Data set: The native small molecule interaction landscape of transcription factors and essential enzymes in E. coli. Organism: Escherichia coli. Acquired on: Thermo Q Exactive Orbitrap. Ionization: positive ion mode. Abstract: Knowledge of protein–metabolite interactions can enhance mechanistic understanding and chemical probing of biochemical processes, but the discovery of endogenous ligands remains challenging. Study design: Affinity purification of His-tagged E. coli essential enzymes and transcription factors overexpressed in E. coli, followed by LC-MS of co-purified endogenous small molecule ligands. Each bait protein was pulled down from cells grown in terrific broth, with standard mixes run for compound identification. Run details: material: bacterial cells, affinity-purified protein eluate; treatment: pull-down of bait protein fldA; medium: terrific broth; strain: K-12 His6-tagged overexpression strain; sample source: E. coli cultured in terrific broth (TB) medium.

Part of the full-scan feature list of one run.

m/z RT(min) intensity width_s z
170.177 3.71 2.6e5 26 -
164.127 3.73 2.1e5 150 -
118.087 3.75 1.8e5 10 -
235.334 3.75 1.1e5 24 -
199.216 3.78 5.1e5 43 -
235.140 3.78 1.1e5 24 -
118.088 3.80 2.4e5 31 -
235.331 3.99 9.1e4 19 -
265.248 4.10 1.6e8 420 1
265.132 4.16 1.5e5 54 -
265.366 4.16 1.0e5 15 -
118.157 4.20 2.1e5 18 -
235.334 4.24 1.1e5 19 -
118.156 4.39 2.5e5 28 -
265.136 4.46 9.4e4 6 -
235.331 4.52 1.1e5 13 -
469.147 4.56 1.5e5 116 -
178.158 4.61 2.1e5 20 -
265.135 4.67 1.2e5 8 -
164.143 4.67 1.1e5 33 -
369.313 4.71 1.6e5 10 -
265.132 4.76 1.5e5 13 -
480.298 4.76 9.7e4 32 -
235.139 4.78 1.1e5 17 -
403.176 4.80 2.6e5 123 -
118.088 4.80 2.4e5 38 -
297.212 4.97 6.7e5 98 -
118.088 5.01 2.5e5 24 -
265.365 5.01 1.4e5 41 -
363.183 5.05 2.6e5 106 -
203.243 5.14 1.2e5 11 -
265.360 5.16 1.2e5 9 -
377.178 5.18 1.2e5 62 -
183.149 5.27 1.0e5 17 -
300.264 5.29 1.1e5 23 -
118.088 5.33 3.2e5 23 -
235.141 5.33 1.7e5 65 -
317.219 5.33 9.2e4 66 -
321.183 5.35 1.8e6 49 -
319.189 5.35 1.4e5 28 -
235.331 5.37 1.5e5 14 -
118.090 5.41 1.9e5 6 -
397.136 5.41 1.0e5 41 -
369.150 5.41 8.3e4 37 -
322.185 5.46 2.7e5 34 -
293.243 5.46 8.5e4 44 -
536.234 5.48 1.0e5 95 -
365.147 5.52 1.2e5 34 -
268.256 5.54 2.1e5 71 -
383.329 5.54 1.8e5 8 -
265.360 5.54 1.4e5 22 -
366.149 5.54 8.0e4 27 -
267.247 5.56 9.6e4 13 -
118.156 5.58 2.9e5 23 -
123.091 5.58 8.7e4 80 -
203.248 5.60 3.8e5 51 -
279.264 5.60 2.0e5 13 -
116.143 5.63 6.1e6 10 1
118.087 5.69 1.9e5 8 -
128.953 5.75 6.2e5 34 -
403.176 5.75 2.4e5 39 -
363.183 5.77 2.7e5 38 -
124.109 5.79 2.6e5 43 -
186.109 5.79 2.0e5 30 -
203.242 5.79 1.5e5 13 -
265.363 5.79 1.5e5 41 -
286.061 5.82 1.9e5 30 -
146.153 5.82 1.0e5 13 -
141.107 5.84 2.4e5 34 -
180.096 5.86 4.3e5 42 -
178.158 5.86 2.7e5 30 1
392.025 5.86 8.3e4 11 -
469.147 5.88 8.9e4 29 -
118.088 5.92 3.1e5 23 -
246.068 5.92 2.2e5 33 -
298.215 5.92 9.6e4 38 -
285.171 5.96 1.6e5 34 -
235.331 5.98 1.4e5 13 -
118.156 6.01 3.4e5 11 -
480.298 6.03 1.0e5 33 -
131.154 6.09 3.7e5 26 -
156.990 6.09 1.9e5 5 -
157.988 6.09 1.4e5 5 -
118.157 6.15 3.0e5 9 -
258.216 6.15 1.1e5 57 -
386.373 6.20 1.7e5 9 -
265.360 6.20 1.5e5 39 -
265.136 6.26 1.2e5 52 -
397.345 6.28 1.1e5 6 -
516.315 6.32 8.2e4 11 -
265.132 6.34 1.6e5 92 -
204.250 6.34 7.8e4 11 -
209.201 6.47 1.6e5 48 -
118.156 6.51 3.4e5 19 -
319.189 6.51 1.5e5 62 -
128.953 6.55 9.3e4 24 -
118.151 6.55 8.9e4 9 -
293.243 6.55 8.3e4 42 -
218.189 6.57 8.9e4 17 -
321.183 6.59 1.8e6 86 1
425.376 6.61 6.2e5 7 1
366.149 6.63 2.1e5 78 -
458.338 6.65 4.4e5 6 1
235.331 6.67 1.9e5 29 -
364.148 6.69 3.4e5 57 -
365.147 6.69 3.3e5 60 -
363.147 6.72 1.9e5 62 -
368.151 6.72 7.9e4 16 -
118.090 6.74 1.9e5 10 -
425.376 6.76 2.7e6 6 1
118.157 6.76 4.6e5 22 -
441.371 6.78 5.0e5 6 -
265.360 6.78 1.2e5 16 -
118.094 6.80 1.1e5 11 -
483.381 6.80 9.0e4 7 -
534.354 6.82 2.0e5 5 -
651.388 6.82 1.9e5 7 -
550.268 6.82 1.7e5 7 -
123.091 6.82 1.0e5 45 -
397.136 6.86 8.2e4 19 -
116.143 6.90 2.6e6 51 1
533.397 6.90 7.9e4 6 -
578.380 6.92 3.7e5 6 -
403.109 6.92 1.0e5 50 -
362.133 6.92 8.6e4 24 -
265.135 6.94 1.4e5 32 -
361.149 6.96 2.9e5 71 -
622.406 6.96 1.7e5 5 -
516.315 6.96 1.3e5 33 -
235.334 6.98 3.9e5 9 -
401.108 6.98 8.8e4 45 -
118.087 7.01 4.9e5 6 -
666.433 7.01 1.5e5 6 -
293.243 7.01 8.2e4 14 -
118.157 7.03 6.7e5 9 -
118.020 7.03 9.6e4 41 -
121.130 7.03 8.4e4 7 -
118.092 7.07 1.4e5 7 -
118.260 7.09 8.1e4 19 -
105.138 7.13 1.1e5 33 -
265.132 7.15 1.3e5 73 -
192.174 7.15 1.1e5 48 -
343.294 7.17 1.1e6 6 1
460.409 7.17 9.2e5 5 -
367.148 7.17 5.4e5 63 -
444.415 7.17 4.9e5 7 -
235.332 7.17 4.1e5 14 -
141.107 7.17 1.8e5 69 -
1067.352 7.17 1.6e5 403 -
164.143 7.17 1.1e5 11 -
608.391 7.19 1.1e5 5 -
203.243 7.21 1.4e5 23 -
468.331 7.21 1.3e5 86 -
353.207 7.23 1.9e5 44 -
180.101 7.23 1.2e5 24 -
123.091 7.23 1.2e5 8 -
469.403 7.25 1.9e8 6 1
485.397 7.25 4.6e7 6 1
501.408 7.25 8.6e6 7 1
517.402 7.25 2.3e6 7 1
533.397 7.25 1.0e6 7 1
390.264 7.25 3.8e5 5 -
789.529 7.25 2.5e5 5 -
507.379 7.25 2.3e5 5 -
118.151 7.25 1.2e5 7 -
501.392 7.27 1.7e7 6 1
523.374 7.27 4.7e5 8 -
574.264 7.27 4.6e5 5 -
441.370 7.27 4.0e5 5 -
406.259 7.27 2.0e5 6 -
369.150 7.27 2.0e5 14 -
457.366 7.27 1.9e5 7 -
475.614 7.27 1.1e5 5 -
265.363 7.29 1.3e5 25 -
710.458 7.31 1.7e5 10 -
798.510 7.31 1.4e5 8 -
118.225 7.31 1.1e5 49 -
117.987 7.31 8.6e4 10 -
488.300 7.33 3.9e6 6 1
409.161 7.33 1.2e6 5 1
526.276 7.33 1.2e6 5 1
525.428 7.35 1.4e6 5 1
754.484 7.35 1.6e5 8 -
516.316 7.35 1.3e5 21 -
842.535 7.35 9.2e4 6 -
886.562 7.37 1.3e5 6 -
365.132 7.37 1.1e5 26 -
515.423 7.39 1.3e7 7 1
531.418 7.39 3.2e6 7 1
547.413 7.39 1.8e6 7 1
569.393 7.39 3.1e5 6 -
644.472 7.39 2.5e5 5 -
118.157 7.41 7.1e5 27 -
235.335 7.41 4.1e5 17 -
483.418 7.41 2.8e5 8 -
319.167 7.41 2.5e5 90 -
688.498 7.41 2.0e5 5 -
518.423 7.41 1.6e5 6 -
152.070 7.41 8.8e4 12 -
293.243 7.49 1.2e5 7 -
